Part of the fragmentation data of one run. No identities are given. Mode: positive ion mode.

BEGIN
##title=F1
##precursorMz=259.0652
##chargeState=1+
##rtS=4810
M/Z,I %
121.0887,7
123.0924,9
145.1008,8
153.1039,9
159.1182,10
161.1668,7
173.1124,10
185.1585,22
199.1884,32
202.1628,9
213.1902,14
215.0822,14
217.0948,49
230.2215,22
231.2491,18
240.1913,16
241.1142,100
242.1824,41
END

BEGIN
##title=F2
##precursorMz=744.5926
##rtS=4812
M/Z,I %
184.0907,100
439.1410,14
479.3458,12
576.4045,14
603.6295,13
613.2317,14
646.6315,16
650.4355,13
651.6597,13
684.5568,47
685.7009,33
686.3988,11
702.6176,14
725.7625,57
726.7673,70
728.0031,18
735.4779,11
738.1410,12
END

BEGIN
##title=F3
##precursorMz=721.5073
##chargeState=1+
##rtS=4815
M/Z,I %
183.9570,100
185.0756,17
485.4115,11
505.6920,14
520.4603,12
533.4818,13
537.5277,18
595.5204,14
596.6305,18
636.9431,17
662.3711,14
678.6401,13
679.3246,20
686.7141,15
692.7148,15
703.8007,51
704.6060,22
705.3763,25
END

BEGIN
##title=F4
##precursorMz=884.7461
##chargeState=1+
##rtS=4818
M/Z,I %
183.9882,100
184.9932,2
504.2768,3
592.6066,2
600.6322,3
601.7078,2
626.6456,2
627.6738,3
824.5857,8
825.7321,4
826.7606,3
866.0006,4
867.0073,9
867.9589,5
END

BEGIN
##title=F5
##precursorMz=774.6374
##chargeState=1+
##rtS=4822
M/Z,I %
165.9700,3
183.9779,100
633.4684,3
722.3260,2
731.5114,12
741.3574,2
756.4603,8
757.5988,4
END

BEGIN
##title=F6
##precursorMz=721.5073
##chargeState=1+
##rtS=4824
M/Z,I %
184.0579,100
355.2834,7
464.4074,9
465.3452,7
533.4867,6
561.4360,8
573.3724,9
584.3672,9
596.1613,11
661.2639,19
677.0392,8
677.7570,22
689.3105,8
693.8553,9
694.8402,8
702.6635,13
703.3481,25
704.0411,12
END

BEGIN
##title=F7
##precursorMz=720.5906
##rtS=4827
M/Z,I %
184.0198,100
239.2768,8
245.1197,8
460.2364,7
468.2526,11
482.4014,17
539.1704,6
579.5201,8
580.3008,14
594.3983,37
595.8362,10
660.3224,15
662.4069,19
675.6610,10
677.9597,8
701.8677,21
702.6892,36
712.3145,7
END

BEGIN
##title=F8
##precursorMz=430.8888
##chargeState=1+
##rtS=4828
M/Z,I %
208.9016,10
211.0100,4
318.8969,53
320.8843,100
343.0334,2
413.2593,4
END

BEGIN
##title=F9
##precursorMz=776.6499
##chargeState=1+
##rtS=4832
M/Z,I %
184.0617,100
185.0099,11
255.2755,6
353.2756,10
521.4007,6
538.6816,12
552.4771,7
579.4487,7
582.2788,17
590.7592,11
652.7126,9
667.5581,7
716.3641,18
733.7036,30
747.8262,8
753.1619,13
758.7156,11
759.6248,9
END

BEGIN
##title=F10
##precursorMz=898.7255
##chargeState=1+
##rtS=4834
M/Z,I %
183.9732,67
464.4556,9
492.2851,10
577.5535,6
599.6473,21
600.9857,8
601.6173,7
615.5658,6
691.5116,6
786.8871,6
794.5123,6
838.4198,11
839.6000,35
863.5734,8
866.4830,6
880.4683,43
881.7246,100
890.2870,7
END

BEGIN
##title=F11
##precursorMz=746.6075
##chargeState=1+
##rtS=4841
M/Z,I %
184.0138,100
547.4362,5
563.8409,2
605.5972,6
686.1726,5
688.7753,3
703.5518,10
727.8901,5
728.6482,7
729.7097,3
END

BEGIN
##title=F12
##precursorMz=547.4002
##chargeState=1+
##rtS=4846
M/Z,I %
211.1609,3
305.0801,100
323.1801,16
353.3095,3
361.2792,5
379.2686,5
417.1398,10
435.3385,56
459.4610,7
487.1667,21
488.2144,4
489.2668,6
491.3116,3
503.3810,5
505.2849,5
529.2480,45
530.3519,86
538.3776,4
END

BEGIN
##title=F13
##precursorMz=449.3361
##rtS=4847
M/Z,I %
141.0569,6
142.1821,8
290.1522,23
291.1569,14
307.1617,10
309.2990,10
323.2126,7
389.0511,59
390.0053,17
391.0668,31
392.2825,9
393.1899,9
403.4861,8
406.2078,16
407.2798,10
431.3392,100
432.3877,21
433.2912,7
END

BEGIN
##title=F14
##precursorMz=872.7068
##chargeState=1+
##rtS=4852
M/Z,I %
183.9918,100
184.9425,8
480.3008,5
488.5293,4
490.4730,8
492.5284,17
575.6086,16
687.6805,12
731.8088,5
749.7047,5
768.8658,7
812.5505,21
813.6864,12
818.3318,4
828.3789,7
840.3907,6
854.7684,21
855.7540,25
END

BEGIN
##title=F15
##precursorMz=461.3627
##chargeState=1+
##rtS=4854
M/Z,I %
99.1238,11
141.0711,14
155.1712,13
289.1299,40
303.2159,41
307.1043,13
372.1675,8
373.3017,11
387.3839,11
401.2195,49
403.2751,29
419.0937,13
425.2785,8
427.4314,8
443.3236,100
444.2351,54
452.3668,19
459.3192,22
END

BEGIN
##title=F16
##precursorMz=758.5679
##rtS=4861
M/Z,I %
184.0185,100
281.0809,29
355.1425,5
364.3230,13
367.4349,5
392.3208,20
395.4698,6
420.3940,10
429.1711,15
503.1479,27
504.2248,5
617.5728,12
698.5085,9
699.5239,10
700.5088,5
723.6119,5
740.5760,16
741.5154,15
END

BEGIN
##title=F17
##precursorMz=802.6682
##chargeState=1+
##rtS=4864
M/Z,I %
183.9935,100
560.5114,3
742.6543,5
744.7266,4
759.6318,3
784.8076,11
END

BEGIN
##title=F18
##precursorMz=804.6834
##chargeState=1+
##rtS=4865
M/Z,I %
184.0123,100
185.1266,4
186.1429,3
591.4032,7
705.7627,2
745.7015,5
760.5079,3
786.5593,9
787.6014,12
END

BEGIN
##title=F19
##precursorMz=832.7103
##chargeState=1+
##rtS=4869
M/Z,I %
184.0033,100
185.0176,12
186.0194,6
355.1277,4
594.8043,3
691.7322,4
745.4736,3
772.6272,5
773.7079,5
774.5491,3
814.5918,16
815.6135,5
823.1692,2
END

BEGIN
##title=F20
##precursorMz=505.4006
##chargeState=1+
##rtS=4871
M/Z,I %
347.0961,7
379.4148,7
391.4053,6
428.2254,9
430.3958,6
433.4262,9
445.2095,39
446.2160,8
447.2853,32
459.8488,8
461.2804,9
462.0136,7
463.3215,10
469.4498,20
487.3555,100
488.3715,42
496.3794,20
497.0387,13
END

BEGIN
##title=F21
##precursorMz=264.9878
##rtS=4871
M/Z,I %
221.9923,8
222.9763,100
223.9778,51
224.9785,17
247.9716,4
264.9866,79
END

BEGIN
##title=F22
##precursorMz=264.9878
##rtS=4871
M/Z,I %
111.1384,10
137.0898,6
139.0622,6
151.0915,7
163.0467,6
167.0297,6
171.1670,5
191.2439,5
205.2531,5
207.1604,14
219.1653,9
222.9677,9
229.1735,10
237.0868,7
246.2649,17
247.1249,100
247.9750,10
248.9461,4
END

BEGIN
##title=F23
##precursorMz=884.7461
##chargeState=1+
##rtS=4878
M/Z,I %
183.9720,100
184.9462,5
186.0322,2
599.6495,2
602.6304,2
627.4773,3
701.6676,3
824.5900,5
866.1331,3
866.9011,6
867.7214,5
END

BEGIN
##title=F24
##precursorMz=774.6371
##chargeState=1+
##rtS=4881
M/Z,I %
183.9915,100
481.2957,3
716.4893,3
730.1871,2
731.5867,22
736.4508,2
742.2445,2
756.3949,11
757.4307,8
764.9739,4
END

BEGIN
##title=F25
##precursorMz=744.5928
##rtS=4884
M/Z,I %
184.0516,100
243.1418,7
304.1833,6
473.3039,12
474.3808,12
490.4930,6
543.3706,6
561.4904,7
576.0184,6
591.5210,9
615.8912,15
683.9767,27
684.6404,43
685.3081,9
686.4941,14
725.7780,47
726.6277,59
734.8573,14
END

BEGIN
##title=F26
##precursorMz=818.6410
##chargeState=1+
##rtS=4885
M/Z,I %
184.0656,27
185.0630,3
399.2719,3
443.2525,3
534.4773,3
580.5728,5
591.3787,8
631.7708,4
658.4791,3
673.0166,3
694.9691,3
758.4719,8
759.7217,46
775.6410,4
800.5865,24
801.5507,7
809.5157,3
818.6289,100
END

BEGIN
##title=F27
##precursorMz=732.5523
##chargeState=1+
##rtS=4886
M/Z,I %
184.0592,57
275.0901,43
435.2635,27
471.3413,26
476.5364,23
545.3890,57
576.2852,26
609.7393,29
646.7832,26
647.8246,64
674.8339,23
686.6875,26
688.6964,75
708.2422,35
709.4360,24
713.6890,100
714.7585,57
715.5900,89
END

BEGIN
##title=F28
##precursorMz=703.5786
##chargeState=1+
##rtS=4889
M/Z,I %
209.1328,18
389.4448,14
448.2755,24
584.6116,23
605.4558,17
618.2097,16
619.2250,17
633.8226,20
641.6567,32
643.3891,25
644.2213,28
645.2012,35
680.6668,21
683.7155,25
684.7042,35
685.3815,100
686.1130,33
694.3915,31
END

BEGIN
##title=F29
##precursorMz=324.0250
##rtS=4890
M/Z,I %
197.2506,3
238.9475,2
240.1562,2
255.2005,2
263.9785,100
265.0085,50
266.0934,15
280.3067,2
292.3366,3
306.2560,19
307.1512,6
308.0517,3
END

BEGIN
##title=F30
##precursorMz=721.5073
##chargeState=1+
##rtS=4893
M/Z,I %
166.0864,7
184.0553,100
437.4832,14
463.2839,6
464.4606,7
465.3567,8
511.7138,10
537.6356,15
594.5230,15
597.4713,11
646.3167,8
661.2916,15
686.5142,6
702.5001,8
703.4744,11
704.5264,18
707.2418,8
713.0819,6
END

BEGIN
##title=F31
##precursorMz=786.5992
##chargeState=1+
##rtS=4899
M/Z,I %
183.9493,100
504.5160,5
726.4844,8
727.5071,6
728.7578,3
768.6442,12
769.5938,5
777.1323,3
777.8545,3
END

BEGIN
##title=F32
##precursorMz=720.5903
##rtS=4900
M/Z,I %
184.1024,100
463.4608,14
464.3743,19
538.2881,34
545.5306,23
597.6730,20
636.1881,15
640.1143,14
660.4077,56
662.3003,14
675.2949,17
677.1469,18
678.1738,25
688.0159,30
691.1425,15
702.2932,52
703.0946,46
703.7391,18
END

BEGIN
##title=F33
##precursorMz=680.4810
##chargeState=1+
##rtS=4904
M/Z,I %
213.1249,20
220.8845,19
469.0779,20
501.2103,19
507.5860,19
568.3657,19
571.6328,20
583.4734,19
593.3268,37
620.2902,69
624.5469,100
631.0464,18
634.6752,26
657.0989,17
661.6638,40
662.3316,42
663.4497,78
671.1362,68
END

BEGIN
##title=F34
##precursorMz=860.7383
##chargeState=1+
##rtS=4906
M/Z,I %
184.0165,100
185.1169,27
186.0382,9
561.6530,4
575.8344,5
604.2815,7
675.6073,5
677.6438,4
772.5001,3
773.5321,8
775.4233,4
800.6226,6
801.5026,10
802.8778,3
825.0952,3
826.0228,5
842.6578,20
843.8059,18
END

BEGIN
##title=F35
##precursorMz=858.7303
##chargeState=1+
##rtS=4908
M/Z,I %
183.9895,100
184.9983,6
840.7764,3
841.7145,2
END

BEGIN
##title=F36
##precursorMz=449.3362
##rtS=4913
M/Z,I %
113.1258,41
138.1364,40
184.0713,45
187.9440,32
207.9673,70
224.9765,100
266.9824,91
283.2472,40
304.9439,76
363.2439,37
END

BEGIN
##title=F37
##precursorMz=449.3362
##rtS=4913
M/Z,I %
141.1685,9
289.3088,14
290.1730,12
291.2523,8
349.3968,10
364.3552,14
389.1999,51
390.3080,29
391.0718,35
392.1724,9
393.2032,9
405.4290,12
406.2501,10
407.1252,11
430.6767,15
431.3740,100
432.1087,20
433.1076,19
END

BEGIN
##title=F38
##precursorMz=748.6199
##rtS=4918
M/Z,I %
184.0340,100
185.0992,17
457.0376,11
463.8482,12
509.3986,9
540.1515,12
573.3323,8
610.3662,11
615.4567,12
625.6377,12
632.9467,10
662.9893,13
687.9628,8
689.2262,13
704.4716,36
717.7924,15
721.0552,10
730.2581,41
END

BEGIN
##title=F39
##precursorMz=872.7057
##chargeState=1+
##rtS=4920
M/Z,I %
184.0532,100
185.1109,4
464.4391,11
490.5249,5
492.4163,15
560.3931,4
573.7063,4
575.5489,10
599.4866,4
618.5245,4
687.7852,20
773.1702,3
775.3344,4
811.5564,3
812.6074,8
813.7328,14
854.6168,31
855.6860,45
END

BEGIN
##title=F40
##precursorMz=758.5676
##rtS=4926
M/Z,I %
184.0081,100
280.9778,34
341.0529,4
355.0830,5
364.3288,13
392.3142,22
420.3939,9
429.1312,16
503.1032,35
504.2217,5
617.6602,10
698.2174,9
699.3524,9
700.4114,5
723.7411,5
740.5164,28
741.4780,13
749.6235,7
END

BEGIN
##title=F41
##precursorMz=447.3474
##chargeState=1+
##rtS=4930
M/Z,I %
99.1383,9
141.0810,64
141.9871,2
149.0782,3
287.7945,3
289.0673,100
307.1414,29
387.1652,6
389.1657,6
401.4805,3
405.1413,4
429.4064,9
430.3365,4
END

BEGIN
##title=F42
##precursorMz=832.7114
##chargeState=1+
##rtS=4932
M/Z,I %
184.0656,100
185.0272,21
186.0764,8
355.0996,13
576.4448,5
594.5865,3
649.5650,4
734.0173,3
745.4872,7
747.8484,5
772.5632,11
773.6332,17
774.6978,5
789.5042,6
805.7301,4
811.3706,4
814.4691,9
815.4110,5
END

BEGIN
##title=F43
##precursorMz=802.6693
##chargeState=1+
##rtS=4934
M/Z,I %
183.9888,100
743.5632,2
759.7388,5
784.6335,10
785.5664,3
END

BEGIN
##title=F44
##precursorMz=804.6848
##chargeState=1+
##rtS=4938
M/Z,I %
183.9625,100
184.9866,4
186.0181,3
505.0235,3
566.5289,2
591.3389,5
608.6309,2
621.8530,5
636.8748,2
641.3472,2
663.5464,5
716.6892,2
730.5358,3
744.7937,5
745.5558,6
761.3551,2
786.9340,6
787.7542,9
END

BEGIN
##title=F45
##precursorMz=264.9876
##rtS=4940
M/Z,I %
221.9927,8
222.9766,100
223.9782,47
224.9788,14
247.9721,4
264.9870,55
END

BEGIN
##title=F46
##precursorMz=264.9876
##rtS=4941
M/Z,I %
109.1180,5
121.0244,6
151.1404,5
153.1294,5
179.0972,5
181.1248,18
191.1910,5
205.0619,19
206.1318,7
207.1560,14
208.2412,4
209.1436,12
219.1522,8
222.2335,10
223.1121,10
246.2145,14
247.2043,100
248.1704,11
END

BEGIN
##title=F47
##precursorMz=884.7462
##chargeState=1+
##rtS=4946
M/Z,I %
184.0092,100
504.3954,3
508.5243,2
592.6030,2
599.6747,3
601.6064,4
627.4788,3
701.7980,4
824.6697,8
825.7733,5
866.3031,4
867.2312,6
END

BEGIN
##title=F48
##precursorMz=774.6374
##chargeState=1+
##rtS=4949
M/Z,I %
183.9790,100
185.1585,3
467.3642,2
546.4480,2
633.7293,5
651.6549,3
731.6066,12
756.7319,16
757.5593,5
END

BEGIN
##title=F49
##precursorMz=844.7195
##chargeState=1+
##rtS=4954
M/Z,I %
184.0283,100
184.9333,4
464.4395,6
602.5555,3
659.7126,12
703.7759,3
720.6877,3
740.2888,5
742.7894,4
746.6549,4
783.9506,6
785.5245,27
786.8536,6
808.4855,5
812.3866,2
814.1088,3
826.6694,18
827.8618,4
END

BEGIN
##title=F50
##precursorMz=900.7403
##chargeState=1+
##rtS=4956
M/Z,I %
184.0004,93
492.4750,19
504.5643,9
520.5322,14
599.6465,18
601.6186,79
603.6735,36
617.8142,8
619.6420,8
620.6396,10
621.4595,14
636.7623,8
840.5957,22
841.6766,100
842.7916,14
865.8259,14
882.8447,42
883.8749,60
END

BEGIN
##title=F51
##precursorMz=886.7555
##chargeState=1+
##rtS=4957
M/Z,I %
183.9590,100
185.0340,19
186.0345,6
478.3518,6
504.3370,14
601.6514,11
604.3461,5
630.5684,12
703.7200,6
768.5217,5
798.3972,5
801.8744,9
826.5840,18
827.7480,10
828.7865,12
851.4143,5
868.5674,31
869.6775,17
END

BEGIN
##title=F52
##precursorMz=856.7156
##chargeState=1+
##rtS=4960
M/Z,I %
183.9835,100
600.5662,3
797.8503,4
838.7085,3
END

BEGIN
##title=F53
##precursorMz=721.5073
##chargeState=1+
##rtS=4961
M/Z,I %
184.0435,100
185.0606,7
397.4067,9
467.3406,7
594.8139,8
595.4923,11
597.6003,14
649.5541,12
659.3728,14
660.5728,7
661.4647,17
662.9838,13
663.6407,12
665.7502,11
675.2419,10
699.2228,9
703.0784,31
705.3525,9
END

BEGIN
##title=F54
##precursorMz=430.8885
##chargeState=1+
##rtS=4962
M/Z,I %
208.8966,12
210.8798,5
318.8918,52
320.9168,100
412.4484,3
413.2525,3
END

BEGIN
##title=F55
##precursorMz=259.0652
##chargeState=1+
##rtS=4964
M/Z,I %
147.1493,11
149.1519,5
157.0097,8
175.0746,8
177.0510,5
185.1427,7
199.1547,27
200.1682,9
203.2306,8
211.1778,6
213.1521,16
215.2088,6
216.0541,8
216.9960,36
229.1551,5
240.2393,6
241.2045,100
242.0981,25
END

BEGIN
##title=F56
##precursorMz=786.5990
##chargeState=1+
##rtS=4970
M/Z,I %
184.0014,100
184.9705,3
504.4563,2
518.5302,2
726.4366,6
727.5129,6
728.3391,4
743.8707,3
755.5171,2
768.6217,20
769.6393,5
END

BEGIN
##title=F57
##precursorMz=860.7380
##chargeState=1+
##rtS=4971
M/Z,I %
183.9692,100
185.0383,19
186.0432,7
569.0552,3
578.2357,7
589.6047,4
590.2507,3
604.4514,6
653.6482,3
677.6411,8
773.4877,4
800.4640,12
801.8384,4
802.4741,4
818.2042,8
842.5515,20
843.1914,3
843.8300,13
END

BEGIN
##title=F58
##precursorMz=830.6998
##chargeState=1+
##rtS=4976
M/Z,I %
183.9835,100
574.5745,2
812.7257,2
END

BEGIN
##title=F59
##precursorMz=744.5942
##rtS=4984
M/Z,I %
184.0052,69
561.3106,16
576.2698,20
603.6691,15
639.2153,14
645.1542,15
659.4700,42
683.8898,52
684.6089,78
686.0126,29
687.0288,13
702.3776,15
712.3273,13
713.6046,17
721.4301,13
725.9344,39
726.6780,100
738.4305,13
END

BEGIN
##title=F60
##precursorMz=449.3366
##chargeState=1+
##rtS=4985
M/Z,I %
141.1750,9
142.1777,12
289.2814,11
290.3244,15
291.2024,9
349.1586,9
389.2134,55
390.1832,17
391.0992,25
392.0698,7
393.2216,11
403.3670,7
405.3664,8
406.1305,9
407.2327,11
413.4095,13
431.2982,100
432.3194,30
END

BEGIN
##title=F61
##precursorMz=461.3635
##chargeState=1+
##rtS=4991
M/Z,I %
155.1450,24
247.2920,7
289.1319,31
303.2638,20
307.2008,11
321.2950,10
387.1993,15
399.3309,11
401.0188,48
402.1353,7
403.2680,19
416.2816,12
419.2711,16
430.2125,8
443.2871,100
444.2795,66
445.3845,7
452.5326,12
END

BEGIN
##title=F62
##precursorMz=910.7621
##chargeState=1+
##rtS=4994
M/Z,I %
184.0961,35
504.4093,15
600.4894,16
627.5509,30
628.6252,29
650.5580,14
725.5979,11
823.8973,9
825.0323,12
825.7356,38
847.7407,13
849.8583,9
850.6735,31
851.7373,100
852.8287,47
863.8644,10
892.3007,48
893.3094,38
END

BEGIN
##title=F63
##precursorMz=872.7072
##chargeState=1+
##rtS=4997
M/Z,I %
183.9816,100
490.5177,8
492.4821,6
504.3753,5
575.4417,7
687.7993,19
748.7609,7
774.8103,5
788.1887,6
810.9235,5
812.4882,10
813.6467,21
814.8950,6
829.3916,9
836.1777,9
836.9193,5
854.7667,24
855.7725,24
END

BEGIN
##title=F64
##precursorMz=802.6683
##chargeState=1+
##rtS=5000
M/Z,I %
183.9716,100
742.4589,4
743.3383,3
759.6327,3
784.6505,11
END

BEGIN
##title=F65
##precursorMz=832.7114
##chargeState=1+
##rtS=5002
M/Z,I %
183.9980,100
185.1012,7
186.1314,2
355.0034,5
576.1400,3
594.5286,5
649.6302,3
745.6342,5
747.5646,2
772.4873,3
773.6495,6
774.6156,4
802.8723,2
814.6268,10
815.4718,4
816.5873,3
END

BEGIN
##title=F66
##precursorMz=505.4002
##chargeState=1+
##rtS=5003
M/Z,I %
239.1349,3
347.1491,4
393.4525,3
403.3040,3
420.2368,4
445.1347,16
445.9695,3
447.3116,15
459.2281,6
461.3733,7
462.3311,3
463.2291,4
469.3255,3
473.2325,5
487.4741,54
488.3571,16
496.5653,11
505.3982,100
END

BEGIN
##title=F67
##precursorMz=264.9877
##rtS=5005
M/Z,I %
221.9926,8
222.9765,100
223.9781,48
224.9788,14
247.9719,3
264.9869,54
END

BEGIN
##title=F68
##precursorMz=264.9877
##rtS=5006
M/Z,I %
149.1773,12
153.2019,3
163.2018,8
167.1408,4
174.0619,3
181.0556,12
204.1108,3
205.1418,12
206.1634,5
207.0322,17
209.1846,5
219.2121,10
223.1553,12
233.1842,9
237.2599,16
246.2611,14
247.1546,100
248.1863,12
END

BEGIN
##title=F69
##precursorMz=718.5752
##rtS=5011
M/Z,I %
184.0327,18
201.0979,9
334.1590,10
394.2460,10
419.1183,9
573.0735,9
593.4342,33
604.5229,16
626.7877,10
638.4391,9
658.1138,13
660.3816,14
676.4650,9
682.4078,14
700.2600,100
701.2634,30
702.5892,11
705.2155,10
END

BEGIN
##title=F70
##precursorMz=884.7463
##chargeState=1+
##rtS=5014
M/Z,I %
183.9631,100
508.2758,3
600.5340,2
601.5259,2
824.6947,5
825.7123,4
866.2202,3
866.8601,6
867.6602,3
END

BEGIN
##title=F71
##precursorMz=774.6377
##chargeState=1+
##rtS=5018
M/Z,I %
183.9982,100
518.4097,2
633.6593,2
676.4817,2
728.8022,3
731.4688,14
756.4590,7
757.8990,3
END

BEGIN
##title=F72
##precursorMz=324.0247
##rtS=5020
M/Z,I %
154.1068,2
191.1170,5
192.0149,3
197.1912,3
202.9446,2
227.0132,3
235.0982,2
241.0902,4
249.2611,3
263.8914,100
265.0347,48
266.1478,8
277.1925,6
281.1118,3
288.2642,4
305.2782,34
306.2097,26
307.1152,3
END

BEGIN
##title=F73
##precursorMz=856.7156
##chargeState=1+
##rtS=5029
M/Z,I %
183.9541,100
574.4147,4
592.5388,4
616.5586,2
796.6434,2
797.6853,8
838.8676,5
END

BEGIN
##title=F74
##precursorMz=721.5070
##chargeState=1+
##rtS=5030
M/Z,I %
184.0786,100
327.1656,11
469.3215,6
509.4567,6
537.7490,11
588.6351,7
594.6599,9
595.5205,6
661.1726,20
662.0844,5
663.1814,9
664.5754,9
678.7245,5
681.4445,10
703.0713,18
703.7347,8
704.6893,10
711.8179,6
END

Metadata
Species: Homo sapiens
MS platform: LTQ Orbitrap Velos
Material: cultured lung cells, lipid extract
Extract: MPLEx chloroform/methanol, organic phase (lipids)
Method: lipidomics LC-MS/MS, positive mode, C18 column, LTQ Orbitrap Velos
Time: 36 h
Treatment: mock infection
Strain: Calu-3
Study: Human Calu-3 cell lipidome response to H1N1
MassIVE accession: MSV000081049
